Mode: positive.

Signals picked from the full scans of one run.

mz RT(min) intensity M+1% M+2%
320.146 1.47 1.7e1 - -
452.983 1.48 4.6e1 - -
123.007 1.48 3.3e1 - -
296.942 1.48 6.1e0 - -
247.128 1.49 3.5e1 - -
406.144 1.49 3.0e1 - -
106.048 1.49 9.1e0 - -
116.071 1.49 8.1e0 - -
439.988 1.50 4.5e1 - -
263.957 1.50 3.2e1 - -
175.024 1.51 5.0e1 - -
392.987 1.51 1.3e1 - -
171.023 1.51 7.6e0 - -
229.157 1.52 4.2e1 - -
277.029 1.52 1.9e1 - -
643.145 1.52 1.3e1 - -
115.043 1.55 6.1e0 - -
186.959 1.56 1.1e1 - -
259.952 1.56 9.1e0 - -
104.102 1.57 1.1e1 - -
185.947 1.57 8.1e0 - -
148.063 1.59 1.2e1 - -
130.968 1.61 3.5e1 - -
158.004 1.61 1.2e1 - -
145.924 1.61 1.1e1 - -
189.037 1.63 9.1e0 - -
115.977 1.63 6.1e0 - -
120.066 1.63 6.0e0 - -
185.952 1.63 5.6e0 - -
256.957 1.65 1.3e1 - -
139.021 1.66 1.0e1 - -
166.060 1.68 2.4e1 - -
182.077 1.69 1.4e1 - -
127.036 1.69 7.1e0 - -
121.064 1.70 1.5e1 - -
127.042 1.72 1.1e1 - -
107.954 1.72 8.1e0 - -
143.959 1.73 2.1e1 - -
107.949 1.74 6.1e0 - -
124.050 1.75 1.6e1 - -
323.080 1.75 1.4e1 - -
118.946 1.76 1.0e1 - -
140.999 1.76 6.1e0 - -
129.018 1.76 6.1e0 - -
385.078 1.77 1.3e1 - -
111.007 1.77 7.5e0 - -
148.065 1.77 7.2e0 - -
145.929 1.78 1.3e1 - -
381.075 1.78 6.1e0 - -
143.955 1.78 1.9e1 - -
157.017 1.80 7.1e0 - -
101.963 1.80 7.0e0 - -
117.935 1.81 1.7e1 - -
514.118 1.82 4.0e1 - -
290.568 1.82 9.1e0 - -
107.949 1.82 6.1e0 - -
114.973 1.83 1.4e1 - -
689.117 1.83 1.3e1 - -
644.158 1.83 1.1e1 - -
142.967 1.83 1.0e1 - -
102.014 1.83 8.1e0 - -
297.111 1.84 8.1e0 - -
315.996 1.84 6.1e0 - -
169.013 1.84 6.1e0 - -
130.006 1.85 7.1e0 - -
241.150 1.86 1.7e1 - -
158.002 1.86 1.7e1 - -
115.965 1.88 1.1e1 - -
217.953 1.89 3.9e1 - -
298.569 1.89 3.8e1 - -
148.050 1.89 1.7e1 - -
189.955 1.89 4.7e1 - -
538.129 1.89 4.1e1 - -
643.156 1.89 1.5e1 - -
230.986 1.89 1.4e1 - -
171.990 1.89 1.2e1 - -
130.050 1.90 4.4e1 - -
219.136 1.90 3.4e1 - -
275.561 1.90 3.4e1 - -
130.006 1.93 7.1e0 - -
169.011 1.94 4.3e1 - -
170.046 1.94 3.8e1 - -
139.027 1.94 1.1e1 - -
118.090 1.94 8.7e0 - -
186.957 1.94 2.3e1 - -
111.979 1.94 8.1e0 - -
102.014 1.96 8.1e0 - -
114.971 1.98 1.4e1 - -
100.511 1.99 9.1e0 - -
221.044 1.99 6.6e0 - -
142.951 1.99 6.1e0 - -
229.161 2.00 2.2e1 - -
311.123 2.00 1.3e1 - -
115.964 2.00 1.1e1 - -
702.127 2.01 1.4e1 - -
117.933 2.01 1.3e1 - -
102.017 2.01 6.1e0 - -
186.954 2.02 2.1e1 - -
159.963 2.03 9.1e0 - -
116.072 2.04 1.8e1 - -
